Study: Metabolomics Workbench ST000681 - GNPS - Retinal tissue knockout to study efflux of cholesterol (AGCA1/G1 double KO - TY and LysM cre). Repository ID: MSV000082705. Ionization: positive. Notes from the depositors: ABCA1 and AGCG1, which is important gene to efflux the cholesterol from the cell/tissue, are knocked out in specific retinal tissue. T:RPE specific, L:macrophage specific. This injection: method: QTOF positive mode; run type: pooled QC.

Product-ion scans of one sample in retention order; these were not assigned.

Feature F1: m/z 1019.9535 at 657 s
[135.1173,1]
[147.1156,1]
[161.1311,1]
[175.1462,1]
[243.2090,1]
[369.3517,48]
[537.5258,1]
[563.5414,3]
[577.5224,1]
[597.4881,3]
[599.4987,1]
[633.5855,1]
[651.6071,3]
[659.6023,1]
[681.5828,1]
[683.6039,1]
[685.6148,4]
[687.6306,3]
[731.6804,1]
[737.6996,4]
[819.7814,1]
[836.8112,3]
[937.8190,1]
[961.8224,29]
[962.8225,1]
[965.8571,4]
[982.8832,40]
[1019.9553,100]

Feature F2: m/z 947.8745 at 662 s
[59.0631,4]
[576.5074,1]
[577.5154,1]
[578.5244,1]
[604.5456,1]
[647.5935,1]
[648.6027,3]
[673.6124,1]
[674.6164,2]
[885.7920,24]
[927.7868,38]
[947.8766,100]

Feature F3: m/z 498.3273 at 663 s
[59.0512,2]
[87.0421,3]
[88.1115,2]
[115.0751,1]
[117.0920,1]
[149.0193,1]
[165.0930,2]
[173.1183,3]
[175.1326,3]
[203.1277,3]
[231.1571,3]
[233.1781,1]
[250.1749,2]
[261.1725,3]
[279.0997,3]
[289.2007,2]
[291.2205,3]
[309.2273,1]
[335.2130,2]
[337.2150,19]
[337.2636,4]
[352.1942,7]
[352.2413,54]
[352.3113,1]
[352.3571,100]
[413.2607,2]
[453.3081,2]
[498.3306,49]

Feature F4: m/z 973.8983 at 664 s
[59.0622,3]
[547.4711,2]
[575.5006,26]
[577.5176,3]
[601.5189,1]
[602.5214,1]
[603.5339,28]
[604.5394,3]
[605.5541,6]
[631.5654,17]
[633.5828,37]
[635.5980,29]
[659.5953,29]
[661.6196,2]
[673.6127,3]
[674.6163,7]
[675.6292,1]
[676.6351,2]
[687.6302,2]
[915.8389,2]
[932.8685,91]
[956.8730,1]
[973.8937,100]

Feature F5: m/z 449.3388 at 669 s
[59.0625,100]
[139.0728,5]
[149.0221,96]
[151.0724,2]
[165.0536,3]
[165.0940,3]
[167.0371,9]
[193.0806,4]
[203.1078,2]
[203.1259,4]
[209.0841,3]
[231.1416,2]
[235.1737,2]
[279.1592,16]
[289.2862,5]
[307.3019,6]
[385.3320,2]
[391.2847,41]
[399.3578,4]
[417.3605,4]
[417.3874,5]
[427.3636,2]
[445.2140,6]
[445.2470,15]
[445.2750,3]
[445.2948,4]
[445.3625,36]
[449.3406,27]

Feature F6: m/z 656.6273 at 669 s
[139.0741,4]
[147.1142,4]
[149.0226,76]
[149.1326,3]
[161.1278,4]
[163.1484,4]
[167.0316,11]
[189.1264,4]
[189.1606,5]
[193.0784,3]
[203.1239,3]
[279.1588,14]
[307.2971,11]
[327.0653,4]
[366.2709,6]
[369.3510,100]
[391.2844,77]
[417.3632,11]
[439.3804,8]
[445.2269,10]
[445.2481,20]
[445.2791,15]
[445.3689,86]
[445.4037,6]
[449.2640,10]
[449.3445,90]
[639.4251,6]
[656.6262,7]

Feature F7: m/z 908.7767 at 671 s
[523.4727,1]
[551.5051,13]
[579.5367,17]
[607.5667,100]
[635.5991,36]
[663.6292,2]
[869.7961,4]
[905.9588,2]

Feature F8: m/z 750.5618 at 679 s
[88.1121,3]
[149.0956,2]
[163.1102,3]
[165.0902,15]
[177.0912,2]
[191.1065,3]
[201.1260,1]
[205.1209,3]
[219.1371,1]
[233.1566,1]
[401.3444,2]
[411.3592,2]
[429.2285,2]
[429.3740,100]
[750.5621,26]

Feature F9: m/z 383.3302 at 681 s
[102.1279,3]
[115.0745,1]
[123.1246,1]
[133.0996,1]
[135.1148,1]
[147.1172,2]
[157.1008,2]
[175.1400,1]
[189.1733,1]
[219.0561,2]
[247.2414,1]
[279.0948,10]
[300.1893,5]
[301.1409,100]
[301.2211,2]
[321.2937,2]
[337.2076,2]
[337.2260,1]
[348.2486,2]
[365.0933,2]
[365.3202,1]
[366.1223,2]
[366.1783,1]
[366.2083,3]
[366.2616,80]
[366.3575,1]
[366.3822,2]
[383.3291,100]

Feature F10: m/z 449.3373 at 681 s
[59.0624,21]
[189.0144,1]
[301.1427,13]
[302.1501,2]
[366.2708,5]
[367.2701,3]
[383.3322,8]
[384.3339,3]
[411.9641,1]
[413.2677,100]
[449.3415,10]

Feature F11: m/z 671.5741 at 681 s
[301.1407,10]
[302.1494,2]
[303.2298,6]
[366.2622,3]
[367.2723,3]
[369.3524,2]
[383.3337,7]
[384.3066,2]
[384.3416,2]
[393.3033,1]
[411.9506,1]
[413.2684,84]
[449.2095,2]
[449.3406,13]
[671.5756,100]

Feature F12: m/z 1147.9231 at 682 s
[413.2713,1]
[468.3577,2]
[551.5059,1]
[589.4566,1]
[601.5228,6]
[631.4695,1]
[649.6120,3]
[671.5791,4]
[685.5498,1]
[687.6279,7]
[689.6441,6]
[701.5496,6]
[702.5469,1]
[703.5687,7]
[879.7414,16]
[922.7857,1]
[922.8768,8]
[923.3138,1]
[969.8970,2]
[979.8173,3]
[986.9162,40]
[991.8730,62]
[1021.8212,1]
[1147.9293,100]

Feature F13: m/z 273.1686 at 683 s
[59.0622,1]
[88.1153,1]
[118.0786,1]
[128.9533,1]
[134.9996,1]
[149.9686,1]
[154.0807,1]
[155.0703,4]
[157.1279,1]
[158.0074,1]
[158.0175,2]
[171.1066,2]
[173.0807,3]
[175.0367,3]
[176.0239,21]
[190.9948,1]
[193.9933,4]
[194.0313,6]
[199.1444,1]
[207.9822,1]
[217.0481,3]
[217.0660,1]
[217.1030,19]
[217.1675,3]
[217.1912,4]
[256.1210,2]
[256.2646,5]
[273.1673,100]

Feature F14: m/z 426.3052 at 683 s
[59.0506,2]
[87.0453,2]
[88.1132,2]
[101.0592,9]
[117.0861,1]
[159.1015,3]
[173.0910,2]
[175.1290,3]
[176.0175,3]
[194.0331,1]
[203.1433,2]
[217.0492,2]
[217.1034,8]
[217.1416,4]
[217.1599,2]
[217.1889,1]
[233.1727,1]
[238.2301,3]
[256.1565,1]
[256.2682,7]
[273.1033,4]
[273.1233,2]
[273.1671,100]
[293.1552,1]
[409.2437,2]
[409.2830,18]
[409.3274,2]
[426.2991,34]

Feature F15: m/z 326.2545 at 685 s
[57.0365,13]
[59.0513,100]
[87.0406,5]
[88.1104,29]
[102.1244,7]
[115.0770,3]
[117.0909,13]
[133.0483,7]
[173.0438,6]
[175.1279,13]
[175.1436,6]
[183.1043,4]
[224.9791,7]
[285.1639,16]
[291.1777,3]
[309.1860,3]
[309.2205,70]
[309.2416,24]
[326.2555,6]

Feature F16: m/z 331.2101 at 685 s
[59.0585,1]
[59.0674,1]
[89.1129,1]
[91.0542,3]
[92.0588,4]
[103.1310,1]
[133.1061,2]
[149.0244,9]
[150.0249,6]
[175.1308,22]
[181.1243,1]
[196.0639,5]
[205.0781,5]
[206.0862,3]
[224.9865,7]
[252.9946,3]
[285.1569,3]
[285.1746,5]
[303.1753,4]
[308.2511,3]
[309.2276,68]
[314.1370,3]
[314.2884,4]
[326.1536,2]
[326.1829,6]
[326.2524,6]
[326.2798,3]
[331.2081,100]

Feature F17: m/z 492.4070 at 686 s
[60.0828,2]
[102.1271,100]
[149.0222,3]
[220.9687,1]
[302.9721,1]
[309.2246,5]
[331.1574,1]
[331.2098,12]
[372.3235,1]
[389.2517,31]
[492.4062,26]

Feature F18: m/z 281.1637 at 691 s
[57.0718,1]
[121.0287,5]
[122.0319,4]
[123.0327,3]
[130.1569,4]
[149.0225,85]
[150.0260,79]
[151.0278,100]
[181.9790,3]
[205.0136,5]
[205.0862,3]
[206.0894,7]
[206.9842,1]
[207.0920,15]
[281.1679,13]

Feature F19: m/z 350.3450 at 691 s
[86.0952,2]
[121.0269,3]
[122.0327,3]
[123.0297,3]
[149.0215,69]
[150.0262,81]
[151.0275,100]
[151.1012,2]
[158.9557,1]
[168.0344,1]
[181.9800,3]
[205.0176,3]
[205.0882,3]
[205.9862,1]
[205.9947,2]
[206.0905,8]
[207.0913,16]
[210.0844,2]
[211.0854,1]
[281.1565,5]
[281.1731,10]
[281.2070,3]
[281.2426,1]
[350.3416,28]

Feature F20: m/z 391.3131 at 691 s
[57.0717,2]
[71.0864,4]
[113.1319,3]
[121.0278,1]
[149.0224,100]
[167.0332,18]
[261.1490,2]
[279.1592,10]
[366.2643,6]

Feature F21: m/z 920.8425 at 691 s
[147.1180,1]
[149.0224,100]
[167.0342,9]
[184.0699,15]
[191.0636,1]
[209.0797,1]
[279.1606,10]
[366.2605,6]
[367.3458,3]
[369.3485,6]
[391.2839,48]
[473.4419,2]
[509.4370,1]
[575.5219,2]
[577.5044,2]
[599.5017,2]
[621.5916,4]
[623.5750,58]
[647.5789,6]
[649.5634,2]
[723.4924,1]
[744.4675,2]
[782.4188,2]
[782.5694,65]
[782.6498,3]
[903.8391,1]
[903.9261,2]
[920.8497,81]

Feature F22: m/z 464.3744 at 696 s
[74.0975,15]
[88.1130,1]
[301.1396,100]
[366.2226,1]
[383.1385,3]
[383.1620,2]
[383.2029,1]
[383.2276,4]
[383.2811,1]
[383.3316,60]
[431.0913,1]
[464.3783,11]

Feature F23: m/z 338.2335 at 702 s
[59.0623,100]
[60.0649,15]
[60.0826,28]
[84.0766,2]
[87.0425,3]
[88.1146,4]
[101.0600,12]
[115.0739,2]
[117.0929,2]
[128.9534,2]
[149.0236,4]
[160.9622,2]
[183.9751,3]
[183.9889,2]
[205.0094,2]
[205.9872,5]
[206.9971,2]
[207.1058,3]
[207.1460,3]
[237.1410,2]
[254.1467,4]
[279.0922,4]
[279.1635,4]
[280.1764,2]
[293.1853,2]
[303.1878,4]
[303.3019,3]
[321.1969,9]

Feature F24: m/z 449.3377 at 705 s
[59.0624,100]
[149.0224,9]
[205.0855,4]
[226.9878,2]
[296.1970,1]
[313.1556,15]
[313.2122,2]
[313.2315,1]
[313.2770,2]
[367.2491,1]
[449.3427,76]

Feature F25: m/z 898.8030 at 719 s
[121.0281,12]
[149.0220,100]
[339.2882,1]
[575.4996,3]
[577.5209,9]
[597.4917,2]
[599.5040,34]
[601.5186,46]
[603.5335,7]
[625.5204,5]
[863.7349,2]
[881.7596,20]

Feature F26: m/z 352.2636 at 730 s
[59.0513,2]
[59.0615,2]
[74.0975,100]
[87.0444,2]
[88.1133,1]
[101.0596,1]
[115.0754,3]
[149.0226,2]
[173.1167,2]
[175.1326,2]
[203.1270,2]
[233.1734,2]
[279.0921,2]
[291.2176,2]
[309.2242,1]
[335.2084,4]
[335.2392,2]

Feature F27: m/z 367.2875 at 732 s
[88.1127,100]
[89.1157,38]
[280.0975,1]
[301.1409,1]
[322.3104,3]
[352.2428,3]
[352.3582,6]

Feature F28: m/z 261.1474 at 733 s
[98.9743,21]
[118.9730,12]
[140.0009,24]
[141.0029,16]
[142.0884,12]
[158.0114,35]
[159.0102,18]
[160.0470,41]
[174.9886,13]
[176.0298,17]
[177.0052,28]
[177.0442,23]
[177.0700,11]
[178.0464,39]
[178.0640,18]
[192.0627,11]
[195.0186,38]
[195.0541,11]
[196.0207,26]
[196.0565,16]
[197.0075,27]
[200.9220,14]
[201.0675,23]
[219.0315,19]
[219.0711,28]
[238.0730,11]
[242.9700,100]
[243.1179,12]

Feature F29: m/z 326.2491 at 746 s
[59.0510,13]
[88.1123,6]
[117.0920,3]
[173.0414,5]
[175.1326,9]
[193.1429,3]
[229.1036,2]
[233.1732,3]
[239.1415,1]
[251.1853,1]
[265.9643,2]
[284.0047,1]
[285.1664,20]
[303.1778,8]
[309.1766,1]
[309.2271,100]
[326.2503,21]

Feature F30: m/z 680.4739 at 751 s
[439.2051,3]
[495.2666,16]
[551.3287,19]
[607.3910,26]
[663.4481,100]

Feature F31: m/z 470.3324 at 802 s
[59.0504,15]
[87.0424,5]
[87.0485,1]
[88.1095,1]
[117.0880,5]
[117.0954,2]
[129.0505,2]
[145.0506,1]
[145.1272,3]
[175.1292,18]
[203.1249,2]
[203.1391,1]
[233.1760,10]
[233.1884,6]
[261.1668,5]
[279.1814,5]
[291.2275,2]
[369.3538,2]
[425.3203,4]
[453.3070,49]
[453.3421,5]
[470.3302,100]
